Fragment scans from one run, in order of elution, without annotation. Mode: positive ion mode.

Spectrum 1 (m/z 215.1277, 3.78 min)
# M/Z|INTENSITY
97.067|11
103.052|11
105.073|9
107.090|17
109.087|37
109.105|31
123.127|10
125.096|11
127.082|12
133.101|32
150.872|11
151.077|14
151.113|41
152.119|10
155.109|11
169.079|16
169.117|39
170.132|10
170.155|11
175.095|12
179.113|11
181.118|10
196.139|10
197.113|15
197.126|13
198.145|17
198.198|11
215.125|100

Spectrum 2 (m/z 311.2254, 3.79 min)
# M/Z|INTENSITY
83.053|40
139.038|34
151.107|31
159.130|39
165.124|36
171.123|57
181.125|30
183.140|30
192.081|30
195.131|47
209.114|65
211.167|43
212.175|29
224.029|32
231.136|34
246.152|40
256.178|30
275.194|67
287.050|60
291.201|100
291.232|29
292.213|56
293.131|32
293.188|89
294.140|36
309.155|51
309.188|78
309.229|47

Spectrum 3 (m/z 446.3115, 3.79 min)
# M/Z|INTENSITY
133.058|5
139.108|5
142.083|5
160.094|40
161.102|10
162.084|5
173.116|8
173.136|5
180.147|5
227.117|5
233.084|20
234.073|14
245.114|7
245.147|11
260.183|13
273.134|5
332.206|8
333.219|5
337.209|5
410.234|5
411.244|5
428.282|6
428.309|8
429.228|6
429.292|6
431.204|6
444.288|17
446.313|100

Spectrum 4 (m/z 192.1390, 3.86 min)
# M/Z|INTENSITY
105.069|11
105.092|1
110.053|6
122.099|15
123.048|7
123.099|6
151.111|6
192.141|100

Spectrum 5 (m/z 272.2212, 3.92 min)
# M/Z|INTENSITY
100.082|3
105.066|3
107.083|2
116.061|2
116.112|2
126.088|3
149.064|3
158.124|4
160.098|3
169.061|2
172.163|3
173.174|3
180.139|7
184.175|2
194.167|3
199.134|4
208.206|3
226.157|3
226.214|30
227.226|8
228.133|3
233.114|2
240.214|2
254.179|3
254.216|11
255.134|3
255.216|3
272.218|100

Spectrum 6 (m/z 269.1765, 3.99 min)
# M/Z|INTENSITY
93.072|53
99.038|54
113.070|58
124.133|70
132.091|53
133.105|56
149.083|94
153.085|68
154.070|78
155.114|53
159.111|55
165.135|82
172.066|71
177.130|94
178.137|58
179.142|61
197.033|63
199.052|76
206.080|77
215.125|60
233.138|93
246.104|67
249.156|70
250.203|54
251.118|97
251.160|100
251.211|74
252.138|68

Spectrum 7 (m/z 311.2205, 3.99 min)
# M/Z|INTENSITY
95.088|32
101.073|24
111.084|24
121.104|27
126.115|24
129.029|26
135.085|25
163.101|23
167.104|27
175.093|25
182.150|33
189.113|38
201.138|27
223.131|36
247.161|23
267.206|25
272.107|22
275.200|96
276.202|24
277.146|23
280.208|22
291.199|25
292.145|39
292.211|31
293.207|81
295.224|28
309.209|100
309.255|32

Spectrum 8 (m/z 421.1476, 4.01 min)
# M/Z|INTENSITY
113.059|5
114.068|5
119.092|6
139.054|5
176.108|8
182.117|9
195.064|5
212.102|6
229.142|15
233.079|5
244.139|9
256.153|13
257.154|6
267.187|6
274.173|14
275.179|6
278.211|5
302.215|6
347.228|5
353.165|6
365.202|5
376.274|7
384.260|5
404.286|6
418.238|5
419.235|13
419.286|9
421.150|100

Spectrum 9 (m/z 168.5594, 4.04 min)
# M/Z|INTENSITY
93.063|66
99.048|31
105.008|32
105.036|100
106.009|22
110.076|32
115.005|37
123.116|45
126.978|19
148.988|18

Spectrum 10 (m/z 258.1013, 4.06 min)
# M/Z|INTENSITY
93.063|5
95.085|6
97.073|5
103.117|5
105.008|6
105.037|51
106.037|12
117.095|5
160.990|7
163.076|100
164.078|72
164.117|5
165.079|7
181.094|5
181.120|7
181.156|5
197.004|6
199.134|5
204.154|5
209.073|6
215.024|26
239.153|12
240.136|32
240.161|13
242.148|5
255.054|8
256.161|6
258.097|42

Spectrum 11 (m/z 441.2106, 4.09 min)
# M/Z|INTENSITY
105.070|11
125.043|11
139.086|12
159.122|11
166.105|14
180.144|13
191.150|12
205.103|16
211.085|16
213.009|11
234.078|15
253.093|14
261.113|24
291.190|18
295.221|18
297.210|12
381.183|11
402.231|15
404.213|13
425.243|14
425.315|28
438.212|16
439.119|12
439.164|17
439.193|15
439.219|23
439.293|28
441.204|100

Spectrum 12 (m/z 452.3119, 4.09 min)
# M/Z|INTENSITY
83.040|11
109.072|11
138.047|11
169.177|13
179.116|9
180.147|10
182.117|10
209.086|19
215.083|10
249.113|14
275.169|11
275.255|11
291.118|10
295.187|10
299.039|10
310.091|11
322.109|10
330.142|9
380.230|10
389.291|10
406.284|20
407.324|9
428.154|10
435.278|18
450.223|19
450.272|14
450.320|18
452.313|100

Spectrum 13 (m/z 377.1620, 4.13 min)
# M/Z|INTENSITY
93.074|19
149.114|19
169.115|17
171.103|25
175.092|32
185.117|23
187.104|20
188.117|23
195.150|23
206.161|17
215.023|21
220.097|16
228.144|16
248.192|19
258.102|100
263.158|16
274.196|18
277.221|36
279.220|17
295.087|36
297.220|17
305.120|18
306.233|16
357.196|23
360.205|20
361.266|18
375.168|27
375.220|29

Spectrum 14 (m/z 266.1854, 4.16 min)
# M/Z|INTENSITY
85.028|3
109.109|3
114.067|10
115.066|4
137.105|5
139.066|4
149.094|3
152.061|3
164.146|3
168.073|1
182.152|6
185.130|3
203.065|3
204.211|3
207.132|6
214.108|3
220.054|4
223.075|3
223.165|2
245.055|2
246.075|1
247.018|2
247.137|3
247.171|2
248.203|3
249.182|2
257.156|5
266.186|100

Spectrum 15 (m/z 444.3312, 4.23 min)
# M/Z|INTENSITY
100.072|30
111.080|19
118.089|34
132.101|100
163.114|21
170.103|19
181.084|23
189.070|19
189.116|21
201.145|21
228.204|24
233.074|58
253.137|18
261.105|19
264.159|19
277.204|79
295.229|20
296.229|19
335.244|20
355.179|18
408.299|23
409.213|26
426.264|26
426.312|23
428.272|40
429.269|21
442.233|20
442.305|43

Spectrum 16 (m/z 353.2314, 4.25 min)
# M/Z|INTENSITY
235.133|6
317.181|4
351.216|100
353.231|42

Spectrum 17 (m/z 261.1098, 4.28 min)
# M/Z|INTENSITY
259.095|3
261.110|100

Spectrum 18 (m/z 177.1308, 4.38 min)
# M/Z|INTENSITY
122.086|7
135.085|8
140.121|7
152.000|7
159.094|6
177.133|100

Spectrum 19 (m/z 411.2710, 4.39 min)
# M/Z|INTENSITY
95.075|3
114.061|3
168.104|3
181.115|2
197.072|3
226.146|3
226.176|3
233.078|4
235.133|3
252.166|3
255.079|3
255.143|4
259.131|3
279.234|3
284.171|2
289.166|3
293.213|3
295.218|5
296.227|9
365.137|2
385.194|3
391.214|3
392.233|3
392.254|3
409.176|5
409.255|24
409.304|4
411.272|100

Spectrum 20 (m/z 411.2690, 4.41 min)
# M/Z|INTENSITY
93.070|5
101.060|5
114.066|22
122.090|5
163.074|8
195.101|5
200.149|6
208.134|6
210.177|7
219.114|5
226.184|16
228.197|68
258.169|8
277.149|5
285.196|5
292.203|5
295.223|7
298.215|6
311.227|5
316.185|5
367.157|6
394.286|5
396.226|5
396.328|5
409.185|11
409.248|31
409.307|9
411.273|100

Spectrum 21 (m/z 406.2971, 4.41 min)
# M/Z|INTENSITY
107.078|10
114.068|100
115.029|9
115.065|10
149.098|14
170.155|13
195.140|10
213.150|25
246.176|9
247.173|9
259.089|13
274.213|15
275.225|9
278.171|10
286.106|14
292.237|10
293.221|13
295.224|28
304.212|10
318.205|12
351.249|20
369.226|9
387.249|12
388.285|17
389.202|10
391.225|9
404.273|25
404.301|19

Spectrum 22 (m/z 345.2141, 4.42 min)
# M/Z|INTENSITY
95.026|16
99.082|38
105.036|23
123.113|15
125.103|20
129.054|17
142.125|16
157.087|19
163.077|100
164.058|19
164.077|42
165.076|16
169.122|29
175.102|23
177.128|25
184.163|26
189.135|21
211.131|22
233.151|15
275.197|29
291.193|27
293.188|16
293.217|33
303.064|20
309.200|22
311.215|31
327.201|69
343.277|25

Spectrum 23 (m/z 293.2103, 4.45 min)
# M/Z|INTENSITY
87.045|23
107.065|17
107.089|15
109.061|30
109.097|26
125.099|27
135.115|26
151.134|15
163.071|15
165.128|48
177.090|24
178.124|17
189.098|16
195.022|16
223.135|31
225.044|15
229.202|17
246.223|35
247.156|15
247.203|28
258.158|20
267.163|16
274.192|25
274.219|31
275.205|100
276.106|18
276.216|15
277.220|72

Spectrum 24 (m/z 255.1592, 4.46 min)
# M/Z|INTENSITY
115.074|47
117.090|28
123.108|32
133.106|37
149.090|28
150.063|25
161.136|27
163.076|100
164.137|26
165.118|27
171.126|31
173.135|34
184.172|29
191.138|44
193.149|44
194.127|32
197.082|30
210.180|29
212.225|27
228.191|32
231.037|27
233.193|26
237.159|78
237.184|51
238.147|86
239.128|54
247.105|25
255.160|85

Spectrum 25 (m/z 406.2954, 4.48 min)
# M/Z|INTENSITY
114.067|42
141.125|5
184.170|5
187.142|2
195.088|2
201.118|4
215.131|3
229.145|8
230.137|2
246.226|12
256.211|2
271.214|2
272.152|3
274.219|16
275.212|3
277.211|2
292.235|11
295.226|12
296.228|5
371.207|7
372.208|3
388.225|3
388.283|9
389.226|3
389.312|5
404.242|6
404.300|10
406.296|100

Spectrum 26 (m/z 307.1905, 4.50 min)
# M/Z|INTENSITY
95.088|8
97.065|9
101.024|9
119.008|9
121.104|9
123.043|9
129.073|10
142.039|8
160.069|10
164.110|8
167.071|11
171.092|9
187.095|9
211.136|10
217.063|10
219.146|10
229.110|9
262.184|9
273.179|9
288.234|8
289.137|8
289.168|18
289.201|8
290.202|8
291.171|20
291.191|33
305.175|36
307.186|100

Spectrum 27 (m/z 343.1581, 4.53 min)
# M/Z|INTENSITY
105.035|18
145.104|8
157.092|7
163.075|100
169.083|8
171.103|11
179.108|8
186.101|6
207.104|10
207.130|11
214.166|6
227.128|11
289.178|9
291.204|7
296.223|11
297.232|7
307.182|8
308.202|6
309.205|12
323.255|7
324.217|9
325.203|22
325.238|7
326.198|6
326.223|10
327.241|8
341.179|6
341.277|46

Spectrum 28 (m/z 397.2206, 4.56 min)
# M/Z|INTENSITY
89.106|6
102.093|9
121.107|8
161.106|6
175.116|9
240.165|6
247.035|5
261.111|5
263.091|6
280.139|6
293.164|5
293.210|6
297.213|7
299.093|5
363.236|6
365.257|8
377.228|7
378.329|6
379.202|6
380.255|12
380.329|7
395.119|5
395.197|10
395.231|6
395.253|6
395.291|16
395.329|10
397.218|100

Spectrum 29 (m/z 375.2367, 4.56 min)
# M/Z|INTENSITY
91.053|16
109.067|20
149.054|14
159.040|16
172.047|15
179.107|17
180.059|14
187.134|71
188.131|17
189.113|27
193.087|15
201.152|35
215.127|65
217.126|24
217.150|25
224.117|16
229.146|100
230.145|19
251.197|17
271.253|14
277.192|24
289.144|14
303.216|15
341.222|19
356.217|16
357.165|14
357.226|67
358.241|14

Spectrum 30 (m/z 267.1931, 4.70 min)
# M/Z|INTENSITY
109.100|46
112.088|23
113.085|27
113.096|35
123.076|26
151.115|22
154.950|28
163.121|28
165.110|29
166.089|29
169.122|33
175.115|45
192.151|31
207.163|29
220.174|22
221.191|42
222.193|22
233.168|39
238.160|31
245.047|35
247.087|27
249.136|27
249.187|67
250.146|29
250.196|22
251.207|45
265.154|27
267.193|100

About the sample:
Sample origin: Homo sapiens
Acquired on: maXis
Study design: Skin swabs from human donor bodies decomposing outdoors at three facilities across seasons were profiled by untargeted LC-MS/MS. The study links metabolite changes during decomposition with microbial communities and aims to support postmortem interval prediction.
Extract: 80% methanol
Clinical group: deceased
Material: skin swab
Treatment: decomposition of donor body outdoors
Method: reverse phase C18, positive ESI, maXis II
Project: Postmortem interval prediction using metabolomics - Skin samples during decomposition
